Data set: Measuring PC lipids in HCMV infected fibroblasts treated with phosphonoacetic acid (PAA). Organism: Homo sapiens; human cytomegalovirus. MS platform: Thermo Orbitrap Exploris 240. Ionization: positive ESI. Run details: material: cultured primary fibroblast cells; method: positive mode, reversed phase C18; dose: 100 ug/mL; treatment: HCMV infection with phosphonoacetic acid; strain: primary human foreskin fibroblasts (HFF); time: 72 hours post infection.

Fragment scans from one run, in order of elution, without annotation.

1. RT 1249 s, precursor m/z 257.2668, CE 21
- pic 76.094 / 1
- pic 89.873 / 1
- pic 173.975 / 1
- pic 195.012 / 3
- pic 196.005 / 3
- pic 204.142 / 1
- pic 245.763 / 1
- pic 257.267 / 100

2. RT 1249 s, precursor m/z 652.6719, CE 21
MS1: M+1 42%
- pic 88.112 / 100
- pic 88.864 / 6
- pic 111.919 / 6
- pic 125.887 / 6
- pic 134.096 / 6
- pic 556.182 / 7
- pic 565.564 / 8
- pic 652.671 / 28

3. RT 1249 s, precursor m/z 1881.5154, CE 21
- pic 193.105 / 72
- pic 223.217 / 70
- pic 244.388 / 74
- pic 271.420 / 70
- pic 349.276 / 92
- pic 398.112 / 87
- pic 1582.812 / 72
- pic 1682.465 / 100
- pic 1692.153 / 89
- pic 1864.523 / 73

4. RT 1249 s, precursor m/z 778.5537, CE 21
- pic 116.107 / 100
- pic 116.143 / 68
- pic 331.710 / 16
- pic 778.553 / 64

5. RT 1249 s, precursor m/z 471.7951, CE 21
- pic 101.132 / 56
- pic 102.128 / 100
- pic 223.086 / 59
- pic 283.878 / 73

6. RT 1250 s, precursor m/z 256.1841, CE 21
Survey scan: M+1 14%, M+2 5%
- pic 125.107 / 1
- pic 194.009 / 4
- pic 256.184 / 100

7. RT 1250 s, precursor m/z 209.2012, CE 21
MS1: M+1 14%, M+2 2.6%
- pic 149.023 / 3
- pic 209.201 / 100

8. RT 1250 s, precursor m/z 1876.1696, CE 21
- pic 167.934 / 84
- pic 328.977 / 87
- pic 477.590 / 83
- pic 491.718 / 86
- pic 635.065 / 85
- pic 807.525 / 81
- pic 820.970 / 93
- pic 873.518 / 100
- pic 993.045 / 80
- pic 1070.917 / 85

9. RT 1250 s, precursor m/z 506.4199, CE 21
- pic 54.902 / 48
- pic 102.128 / 100
- pic 111.976 / 40
- pic 116.107 / 84
- pic 130.094 / 45
- pic 187.151 / 42
- pic 210.070 / 54
- pic 388.960 / 52
- pic 412.419 / 50
- pic 419.865 / 54

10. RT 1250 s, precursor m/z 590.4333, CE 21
- pic 66.900 / 21
- pic 102.128 / 100
- pic 186.849 / 22
- pic 192.146 / 21
- pic 263.874 / 23
- pic 330.844 / 46
- pic 590.432 / 27

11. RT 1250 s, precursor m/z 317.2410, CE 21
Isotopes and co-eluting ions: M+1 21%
- pic 64.978 / 9
- pic 102.128 / 100
- pic 135.088 / 8
- pic 164.035 / 8
- pic 164.146 / 8

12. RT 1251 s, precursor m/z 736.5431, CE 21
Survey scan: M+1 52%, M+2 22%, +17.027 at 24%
- pic 158.924 / 3
- pic 179.192 / 3
- pic 266.287 / 3
- pic 349.929 / 3
- pic 495.265 / 4
- pic 551.328 / 8
- pic 582.557 / 3
- pic 607.389 / 12
- pic 663.451 / 13
- pic 736.542 / 100

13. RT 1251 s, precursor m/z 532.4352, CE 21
- pic 81.943 / 24
- pic 109.948 / 24
- pic 142.123 / 100
- pic 211.190 / 26
- pic 307.960 / 23
- pic 314.141 / 25
- pic 418.930 / 25

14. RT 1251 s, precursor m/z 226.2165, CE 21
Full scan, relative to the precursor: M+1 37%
- pic 86.097 / 3
- pic 101.116 / 2
- pic 102.128 / 3
- pic 126.128 / 5
- pic 154.160 / 3
- pic 166.159 / 6
- pic 184.170 / 3
- pic 193.128 / 2
- pic 202.065 / 4
- pic 226.217 / 100

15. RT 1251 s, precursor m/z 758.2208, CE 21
- pic 149.045 / 7
- pic 281.052 / 15
- pic 299.062 / 34
- pic 341.019 / 7
- pic 355.071 / 17
- pic 359.029 / 15
- pic 415.037 / 15
- pic 429.088 / 13
- pic 503.109 / 7
- pic 758.221 / 100

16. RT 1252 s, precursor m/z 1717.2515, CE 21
- pic 182.892 / 86
- pic 194.451 / 89
- pic 336.590 / 85
- pic 500.103 / 99
- pic 621.585 / 98
- pic 724.001 / 91
- pic 1240.494 / 100

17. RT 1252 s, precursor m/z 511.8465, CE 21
- pic 267.219 / 49
- pic 327.200 / 100
- pic 406.402 / 58
- pic 414.502 / 58
- pic 447.279 / 69
- pic 469.797 / 88

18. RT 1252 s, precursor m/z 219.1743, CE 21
- pic 77.039 / 2
- pic 136.922 / 2
- pic 208.185 / 2
- pic 219.174 / 100

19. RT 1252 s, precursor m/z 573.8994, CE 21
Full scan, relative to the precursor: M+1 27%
- pic 117.156 / 86
- pic 136.035 / 100
- pic 330.789 / 94
- pic 362.850 / 86
- pic 432.804 / 93
- pic 490.085 / 93

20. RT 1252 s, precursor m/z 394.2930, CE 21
- pic 52.987 / 27
- pic 149.023 / 43
- pic 151.028 / 52
- pic 182.970 / 30
- pic 209.118 / 100
- pic 253.971 / 32
- pic 366.195 / 36

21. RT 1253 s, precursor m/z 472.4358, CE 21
- pic 102.128 / 100
- pic 110.133 / 45
- pic 137.060 / 50
- pic 174.957 / 57
- pic 235.760 / 45

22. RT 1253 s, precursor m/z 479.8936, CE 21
- pic 73.949 / 4
- pic 88.112 / 100
- pic 89.115 / 18
- pic 94.106 / 4
- pic 165.925 / 5
- pic 186.234 / 5
- pic 361.795 / 15
- pic 379.804 / 5
- pic 401.753 / 5

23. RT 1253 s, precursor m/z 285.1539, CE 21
- pic 116.966 / 48
- pic 159.013 / 58
- pic 201.060 / 64
- pic 241.091 / 36
- pic 243.107 / 81
- pic 285.154 / 100

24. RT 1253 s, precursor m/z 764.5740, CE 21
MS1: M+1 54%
- pic 102.128 / 100
- pic 764.574 / 36

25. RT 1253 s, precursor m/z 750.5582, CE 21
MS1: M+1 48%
- pic 88.112 / 100
- pic 750.558 / 56

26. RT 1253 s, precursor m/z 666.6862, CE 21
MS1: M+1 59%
- pic 82.063 / 6
- pic 102.128 / 100
- pic 117.028 / 6
- pic 138.167 / 6
- pic 273.180 / 7
- pic 537.229 / 8
- pic 558.085 / 6
- pic 565.567 / 20
- pic 610.401 / 9
- pic 666.685 / 24

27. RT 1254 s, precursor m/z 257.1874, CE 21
- pic 54.004 / 1
- pic 90.939 / 1
- pic 130.982 / 1
- pic 179.894 / 1
- pic 194.009 / 1
- pic 195.012 / 3
- pic 196.005 / 1
- pic 257.187 / 100

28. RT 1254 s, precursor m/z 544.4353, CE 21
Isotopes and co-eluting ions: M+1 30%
- pic 82.096 / 66
- pic 152.180 / 55
- pic 167.994 / 100
- pic 181.085 / 52
- pic 227.083 / 65
- pic 452.126 / 53

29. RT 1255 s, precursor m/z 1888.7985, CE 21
- pic 158.149 / 88
- pic 163.158 / 87
- pic 291.020 / 77
- pic 296.653 / 100
- pic 326.223 / 83
- pic 602.720 / 98
- pic 1187.934 / 98
- pic 1318.464 / 88

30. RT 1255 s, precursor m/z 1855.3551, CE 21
- pic 209.420 / 66
- pic 214.184 / 68
- pic 224.515 / 83
- pic 248.302 / 67
- pic 371.133 / 100
- pic 439.354 / 80
- pic 708.818 / 92
- pic 975.212 / 81
- pic 1118.948 / 80

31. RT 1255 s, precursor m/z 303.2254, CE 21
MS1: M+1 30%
- pic 52.980 / 10
- pic 88.112 / 16
- pic 102.128 / 100

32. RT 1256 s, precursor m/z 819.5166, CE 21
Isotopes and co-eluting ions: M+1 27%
- pic 110.148 / 56
- pic 119.888 / 53
- pic 156.175 / 100
- pic 157.178 / 49
- pic 492.372 / 53
- pic 670.669 / 58

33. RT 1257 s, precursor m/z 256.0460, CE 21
- pic 125.107 / 8
- pic 194.009 / 45
- pic 256.046 / 100

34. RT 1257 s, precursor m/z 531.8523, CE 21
- pic 63.004 / 36
- pic 90.894 / 36
- pic 142.122 / 100
- pic 404.264 / 40
- pic 518.444 / 44

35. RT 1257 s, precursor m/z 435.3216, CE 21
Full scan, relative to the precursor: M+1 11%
- pic 54.011 / 30
- pic 182.855 / 37
- pic 289.004 / 34
- pic 370.901 / 42
- pic 435.326 / 100

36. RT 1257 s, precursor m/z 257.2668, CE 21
- pic 115.058 / 1
- pic 125.107 / 1
- pic 153.885 / 1
- pic 155.949 / 1
- pic 194.010 / 1
- pic 195.012 / 3
- pic 196.005 / 4
- pic 257.267 / 100

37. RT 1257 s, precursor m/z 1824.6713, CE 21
- pic 174.039 / 90
- pic 245.525 / 84
- pic 273.087 / 99
- pic 370.675 / 85
- pic 448.865 / 85
- pic 463.175 / 83
- pic 484.076 / 86
- pic 574.899 / 100
- pic 845.036 / 90
- pic 1397.548 / 85

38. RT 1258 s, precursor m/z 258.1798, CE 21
- pic 77.989 / 3
- pic 186.999 / 4
- pic 196.005 / 7
- pic 258.179 / 100

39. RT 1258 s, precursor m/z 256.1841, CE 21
- pic 125.107 / 1
- pic 194.009 / 4
- pic 256.184 / 100

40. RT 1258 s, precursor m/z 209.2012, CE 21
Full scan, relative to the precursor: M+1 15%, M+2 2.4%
- pic 149.023 / 3
- pic 209.201 / 100

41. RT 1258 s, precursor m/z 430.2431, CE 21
- pic 60.081 / 27
- pic 64.016 / 9
- pic 64.977 / 18
- pic 94.070 / 10
- pic 107.094 / 9
- pic 142.177 / 10
- pic 158.964 / 100
- pic 197.867 / 9
- pic 360.026 / 14
- pic 430.242 / 83

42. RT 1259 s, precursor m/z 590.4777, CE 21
- pic 73.036 / 13
- pic 81.060 / 13
- pic 82.083 / 13
- pic 102.128 / 100
- pic 106.095 / 13
- pic 130.871 / 14
- pic 330.844 / 21

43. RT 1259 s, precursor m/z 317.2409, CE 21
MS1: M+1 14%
- pic 50.582 / 8
- pic 52.158 / 8
- pic 61.127 / 10
- pic 80.474 / 8
- pic 96.504 / 8
- pic 101.744 / 8
- pic 102.128 / 100
- pic 127.564 / 9
- pic 181.308 / 9
- pic 196.970 / 9

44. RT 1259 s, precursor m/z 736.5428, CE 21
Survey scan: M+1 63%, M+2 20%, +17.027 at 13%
- pic 150.833 / 3
- pic 279.887 / 3
- pic 286.705 / 4
- pic 495.264 / 6
- pic 551.329 / 8
- pic 554.334 / 3
- pic 607.391 / 13
- pic 663.453 / 13
- pic 736.542 / 100

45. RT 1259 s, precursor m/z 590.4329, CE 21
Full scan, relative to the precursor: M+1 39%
- pic 65.052 / 15
- pic 102.128 / 100
- pic 110.117 / 16
- pic 163.930 / 16
- pic 253.026 / 16
- pic 330.844 / 44
- pic 397.472 / 19
- pic 590.434 / 31

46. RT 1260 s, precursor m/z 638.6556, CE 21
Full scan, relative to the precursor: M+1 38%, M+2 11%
- pic 71.614 / 14
- pic 76.386 / 15
- pic 83.647 / 17
- pic 87.548 / 14
- pic 102.128 / 100
- pic 103.131 / 33
- pic 110.582 / 14
- pic 147.511 / 14
- pic 275.659 / 16
- pic 542.833 / 15

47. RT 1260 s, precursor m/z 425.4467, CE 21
- pic 108.072 / 27
- pic 148.145 / 24
- pic 365.790 / 100
- pic 383.799 / 41
- pic 414.125 / 27

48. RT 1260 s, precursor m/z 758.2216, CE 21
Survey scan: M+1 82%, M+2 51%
- pic 221.085 / 8
- pic 281.052 / 15
- pic 299.061 / 32
- pic 341.018 / 9
- pic 355.070 / 14
- pic 359.028 / 12
- pic 415.037 / 15
- pic 429.089 / 12
- pic 503.107 / 11
- pic 758.221 / 100

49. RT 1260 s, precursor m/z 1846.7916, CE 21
- pic 179.293 / 75
- pic 227.498 / 66
- pic 275.768 / 71
- pic 902.601 / 68
- pic 957.684 / 71
- pic 1076.280 / 68
- pic 1368.922 / 69
- pic 1433.133 / 100
- pic 1502.610 / 84
- pic 1630.688 / 82

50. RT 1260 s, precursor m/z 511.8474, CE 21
- pic 58.934 / 40
- pic 89.060 / 51
- pic 93.956 / 33
- pic 133.086 / 100
- pic 197.197 / 34
- pic 321.203 / 41
- pic 327.201 / 91
- pic 359.397 / 40
- pic 406.793 / 73
- pic 469.799 / 81

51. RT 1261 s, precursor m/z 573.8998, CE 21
- pic 70.101 / 79
- pic 83.952 / 84
- pic 201.111 / 100
- pic 368.008 / 80

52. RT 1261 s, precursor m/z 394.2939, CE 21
- pic 71.086 / 78
- pic 80.903 / 50
- pic 149.024 / 55
- pic 150.026 / 60
- pic 151.028 / 100
- pic 209.117 / 88
- pic 276.077 / 46
- pic 318.864 / 41

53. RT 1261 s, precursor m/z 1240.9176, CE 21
- pic 227.027 / 56
- pic 280.946 / 57
- pic 442.197 / 62
- pic 448.946 / 58
- pic 457.523 / 58
- pic 609.357 / 67
- pic 675.377 / 59
- pic 738.720 / 63
- pic 1184.856 / 100

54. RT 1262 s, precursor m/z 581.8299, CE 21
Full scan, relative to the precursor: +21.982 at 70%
- pic 102.128 / 83
- pic 200.251 / 87
- pic 256.192 / 81
- pic 270.815 / 96
- pic 283.013 / 73
- pic 419.087 / 100
- pic 537.534 / 97

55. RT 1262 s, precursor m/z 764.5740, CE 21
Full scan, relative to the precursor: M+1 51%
- pic 102.128 / 100
- pic 764.574 / 37

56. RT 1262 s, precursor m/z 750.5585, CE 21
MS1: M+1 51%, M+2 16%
- pic 88.112 / 100
- pic 750.558 / 55

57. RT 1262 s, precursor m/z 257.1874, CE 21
- pic 55.048 / 1
- pic 101.918 / 1
- pic 130.982 / 1
- pic 194.009 / 1
- pic 195.013 / 3
- pic 197.067 / 1
- pic 215.075 / 1
- pic 257.187 / 100

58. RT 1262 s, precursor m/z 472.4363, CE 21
- pic 56.042 / 44
- pic 95.083 / 44
- pic 102.128 / 100
- pic 110.122 / 43
- pic 204.847 / 59
- pic 224.072 / 49
- pic 345.993 / 53

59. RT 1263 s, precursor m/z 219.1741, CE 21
- pic 67.178 / 2
- pic 72.686 / 2
- pic 85.438 / 2
- pic 89.191 / 2
- pic 109.646 / 2
- pic 150.691 / 2
- pic 151.308 / 2
- pic 163.268 / 2
- pic 219.174 / 100

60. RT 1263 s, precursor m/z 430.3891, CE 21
- pic 60.081 / 24
- pic 64.978 / 9
- pic 116.137 / 7
- pic 158.964 / 100
- pic 211.810 / 7
- pic 219.962 / 7
